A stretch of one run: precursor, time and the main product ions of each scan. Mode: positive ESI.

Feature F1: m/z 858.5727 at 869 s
ProductMz|abundance
187.1015|7
422.2334|7
573.3387|8
604.4370|24
624.5676|9
640.3275|100
660.4755|8
673.6594|19
677.0272|8
684.6062|6
689.0596|14
690.7775|7
698.3569|6
712.6247|9
713.5589|18
715.5941|12
722.4552|15
740.1705|9
763.1077|10
765.2440|10
773.3621|75
774.1151|37
776.3326|57
777.3940|23
795.4040|6
798.4158|45
799.5585|57
800.3686|19
801.2093|12
808.4859|12
814.4879|29
815.4740|12
822.5136|37
836.7509|14
840.5836|50
841.3874|14

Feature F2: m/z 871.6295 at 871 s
ProductMz|abundance
184.0076|14
219.1368|100
262.1359|37
263.2078|18
283.1357|10
373.1324|12
378.0980|11
427.2535|9
528.4977|20
529.5142|13
546.5191|15
602.4626|11
611.4529|12
633.2698|13
639.5042|9
659.4663|10
701.4806|10
709.5590|33
729.1160|15
779.6644|11
786.4669|92
787.1868|45
789.1590|69
790.1383|26
808.2168|17
811.3475|64
812.4833|17
813.2540|45
814.1990|53
821.9857|13
827.9077|48
829.8525|12
839.5829|10
841.0123|11
853.4524|61
862.2974|53

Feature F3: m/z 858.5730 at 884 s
ProductMz|abundance
184.0740|11
516.4394|10
599.5984|8
602.6219|17
606.7075|9
673.4492|18
703.1957|12
713.5568|13
715.5218|21
716.4308|10
738.7808|13
742.9861|12
743.6927|9
755.4686|18
759.6893|10
769.5257|10
770.2515|17
771.5988|9
773.2806|77
774.3307|42
775.9401|25
777.5298|20
784.4296|19
797.1925|19
798.4728|51
799.5493|66
800.6788|100
808.5948|16
814.9962|37
817.3553|13
822.4875|10
826.5045|11
827.4002|26
840.5485|61
841.4973|14
853.4737|11

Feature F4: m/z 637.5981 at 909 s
ProductMz|abundance
184.0719|4
210.1852|100
227.2117|73
525.1795|6
530.4946|18
547.5195|20
581.2430|17

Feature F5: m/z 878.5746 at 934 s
ProductMz|abundance
286.9631|100
601.2894|4
605.6129|3
618.5744|13
623.3830|7
676.6235|3
717.6261|7
739.3844|5
761.6134|5
763.3102|4
791.6207|11
792.5752|3
793.6202|12
796.2419|5
797.3821|7
805.5229|3
815.7495|4
818.5966|12
819.5926|19
820.5461|10
832.9891|4
840.5577|3
860.6578|6
861.5496|11

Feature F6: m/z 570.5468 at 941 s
ProductMz|abundance
121.0687|2
123.0793|2
135.0508|5
137.0762|3
149.0309|3
151.1236|2
172.1323|2
207.1568|2
225.1469|26
254.2517|11
271.2702|4
272.2456|57
328.2856|8
496.5063|7
570.5439|100

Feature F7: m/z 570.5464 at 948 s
ProductMz|abundance
121.0806|3
123.0955|4
135.0985|8
137.1308|4
149.0909|7
151.0656|4
153.0702|3
207.1234|4
225.1313|39
254.2444|22
271.2210|6
272.2592|100
273.3057|3
328.2852|13
496.5219|12
514.5659|4

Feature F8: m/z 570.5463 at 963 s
ProductMz|abundance
121.0850|4
123.0841|5
135.0884|8
137.1279|4
149.1182|6
151.1279|4
153.1207|3
207.2146|4
225.2220|44
254.3174|20
272.3385|100
328.3594|13
496.5527|13
514.5613|5

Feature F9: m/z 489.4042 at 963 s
ProductMz|abundance
328.2719|9
428.4629|3
431.3185|100
471.4231|19
472.3904|10
480.9583|14

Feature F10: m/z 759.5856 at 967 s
ProductMz|abundance
184.0400|62
186.0367|12
281.1454|38
298.9960|9
353.2923|9
422.0699|12
462.5009|11
477.4251|10
502.5932|30
503.3514|15
504.3113|16
546.7122|11
553.2208|9
569.8998|10
570.5551|38
572.5670|50
573.6096|9
592.8535|19
607.9799|34
611.5062|11
618.3223|18
638.3162|21
683.5947|13
695.4518|9
697.5433|24
699.7701|92
700.6093|100
701.4255|66
702.4074|14
712.4258|18
724.5385|11
729.3059|32
740.4510|11
741.6007|11
742.5165|45
750.4600|16

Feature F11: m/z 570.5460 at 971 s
ProductMz|abundance
121.0782|3
123.1084|5
135.1108|9
137.1395|5
149.1206|8
207.2386|5
225.2119|42
271.2910|8
272.3002|100
328.3260|17
496.5504|16

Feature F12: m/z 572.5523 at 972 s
ProductMz|abundance
121.0892|5
123.1126|7
124.1124|4
136.0987|5
137.1177|6
149.1392|7
153.1877|4
158.1812|4
225.2239|47
226.2353|37
227.2267|4
272.3385|85
273.3334|100
274.3071|14
328.3394|14
497.6716|20
498.5995|5

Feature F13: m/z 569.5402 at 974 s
ProductMz|abundance
121.0806|4
123.1021|6
135.1088|9
137.0908|5
151.1338|4
158.1797|3
207.2015|4
225.2115|46
254.3030|22
272.3265|100
328.3445|13
496.5407|13

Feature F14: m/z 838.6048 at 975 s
ProductMz|abundance
457.2171|3
549.2031|3
653.5580|3
698.6406|8
756.6124|3
779.5199|6
780.6025|15
802.5236|100
803.6013|5
806.5530|12
820.6782|6
838.6064|20

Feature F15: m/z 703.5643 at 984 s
ProductMz|abundance
184.0150|100
184.9943|29
186.0237|13
685.5364|14

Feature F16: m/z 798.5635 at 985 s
ProductMz|abundance
184.0483|100
444.3152|7
503.2988|12
613.6451|5
650.5607|6
680.5718|10
740.5297|12
781.6200|3

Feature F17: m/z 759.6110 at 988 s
ProductMz|abundance
183.9275|4
281.1685|5
370.1792|3
461.8760|4
476.3701|4
500.3597|4
501.3196|3
503.2552|5
505.1929|5
523.5101|4
572.7607|3
574.5258|8
576.4706|34
577.5574|7
595.5511|3
597.5628|6
620.1962|10
677.4588|3
699.5870|4
700.5063|100
701.5285|19
715.5595|22
716.5573|7
723.7201|9
724.7867|10
727.8583|4
729.8677|4
730.9185|8
741.6417|24
742.6199|6
743.4654|5

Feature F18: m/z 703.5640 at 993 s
ProductMz|abundance
184.0860|100
185.0521|39
186.0660|15
685.5817|17

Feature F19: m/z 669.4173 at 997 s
ProductMz|abundance
283.3437|6
310.1502|3
311.1012|6
370.2646|3
499.4284|6
523.4274|4
545.3234|7
553.5499|4
593.4664|4
603.0745|3
611.3223|100
613.2490|6
626.4479|5
651.5880|13

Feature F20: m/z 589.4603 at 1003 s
ProductMz|abundance
179.2285|3
277.2579|3
301.2534|5
319.3932|10
339.2515|4
341.2972|4
365.6735|3
392.3596|3
486.1578|4
504.2477|3
529.1731|11
530.1740|8
531.4286|100
570.9999|5
571.6113|22
572.5455|7
580.3893|6

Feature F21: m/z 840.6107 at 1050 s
ProductMz|abundance
136.8169|5
145.1491|6
146.9813|10
184.0732|100
204.9844|5
421.1323|6
440.3667|6
524.3084|8
657.4890|12

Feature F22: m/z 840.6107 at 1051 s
ProductMz|abundance
184.0803|15
486.2234|3
506.2101|4
603.5758|34
614.5487|4
627.6076|16
643.5276|11
654.6506|4
655.6763|15
657.4954|6
700.2175|4
756.3414|5
769.4778|3
780.5912|20
781.5844|97
782.7052|100
792.3499|8
796.9662|8
797.6201|10
802.5225|61
803.5554|22
804.3799|4
808.7354|15
822.5914|7
823.5247|5
831.7532|5

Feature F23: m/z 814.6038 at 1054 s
ProductMz|abundance
627.6406|11
628.6331|19
629.6180|100
756.6259|62

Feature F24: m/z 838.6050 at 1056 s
ProductMz|abundance
653.6607|100
778.5089|34
779.6080|6
780.5534|73
802.5416|4
806.6436|7

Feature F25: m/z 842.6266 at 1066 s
ProductMz|abundance
490.4011|3
588.3203|3
600.2935|6
745.4484|6
756.5986|3
771.6287|13
780.5733|3
783.5019|22
784.6946|100
804.6826|87
805.6932|35
806.6685|3

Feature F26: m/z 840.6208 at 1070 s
ProductMz|abundance
654.7262|5
655.6290|11
781.5657|12
782.5530|100
808.7249|4

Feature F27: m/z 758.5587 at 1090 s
ProductMz|abundance
184.0232|100
185.0390|28
186.0185|13
502.2397|4

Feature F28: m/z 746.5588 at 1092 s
ProductMz|abundance
184.0092|100
185.0124|26
185.9952|10
362.2755|18
385.1984|9
621.5342|3
622.5175|51
728.6621|4
746.5668|6

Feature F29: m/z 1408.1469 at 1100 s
ProductMz|abundance
686.6665|3
703.5989|88
704.6056|100
705.6146|20
717.6344|4
718.6708|3
886.7081|57
887.6919|80
888.6561|21

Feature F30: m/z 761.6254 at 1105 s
ProductMz|abundance
184.1071|44
187.1750|4
277.2120|4
343.0693|20
355.0242|5
381.0698|6
425.0336|3
429.2314|4
462.8608|8
478.4728|13
502.3333|6
521.4024|10
523.3341|9
526.4509|13
548.4457|5
578.5540|8
589.4313|20
599.2837|8
600.6692|18
610.2966|4
620.6486|19
621.4944|30
634.0144|100
637.6872|16
638.5879|5
703.6323|61
717.7093|6
718.4926|3
719.4260|15
733.2994|8
743.6494|33

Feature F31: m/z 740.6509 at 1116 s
ProductMz|abundance
184.0995|100
185.0754|29
186.0640|10
599.6099|8
710.9028|5
722.7042|18

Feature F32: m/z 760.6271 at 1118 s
ProductMz|abundance
146.9818|10
184.0733|5
577.5630|100
701.5553|48
760.6289|4

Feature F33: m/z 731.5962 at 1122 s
ProductMz|abundance
184.1179|100
185.0876|30
186.0382|15
682.2783|14
683.1486|4
713.7427|14

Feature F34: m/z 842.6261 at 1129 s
ProductMz|abundance
657.6359|5
783.7217|13
784.6285|100
804.6774|10
805.7719|5

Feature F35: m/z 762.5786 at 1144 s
ProductMz|abundance
124.9996|4
184.0733|100
185.0769|47
186.0777|48
187.0812|10

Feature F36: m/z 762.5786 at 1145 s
ProductMz|abundance
183.9983|100
184.9978|50
186.0061|60
187.0158|18
188.0315|3

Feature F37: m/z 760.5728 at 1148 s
ProductMz|abundance
184.0296|100
185.0004|30
186.0332|10

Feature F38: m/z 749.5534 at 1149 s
ProductMz|abundance
184.1721|18
359.3852|21
360.3825|19
361.3726|7
362.3449|3
389.3275|12
390.3579|100
391.3342|89
479.4377|4
566.4979|3
608.7216|13
731.6512|28

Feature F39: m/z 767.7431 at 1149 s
ProductMz|abundance
184.0458|65
185.0922|3
309.1054|8
481.4539|6
625.7260|10
626.5236|100
679.4767|6
708.3506|5
732.9807|3
750.6410|8

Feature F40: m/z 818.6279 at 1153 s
ProductMz|abundance
184.0570|100
759.5400|15
760.5778|64
780.5507|12
781.5928|5

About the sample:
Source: Homo sapiens
Acquired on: LTQ Velos ETD
Material: blood plasma
Clinical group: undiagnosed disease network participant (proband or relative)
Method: LC-MS/MS lipidomics positive mode
Title: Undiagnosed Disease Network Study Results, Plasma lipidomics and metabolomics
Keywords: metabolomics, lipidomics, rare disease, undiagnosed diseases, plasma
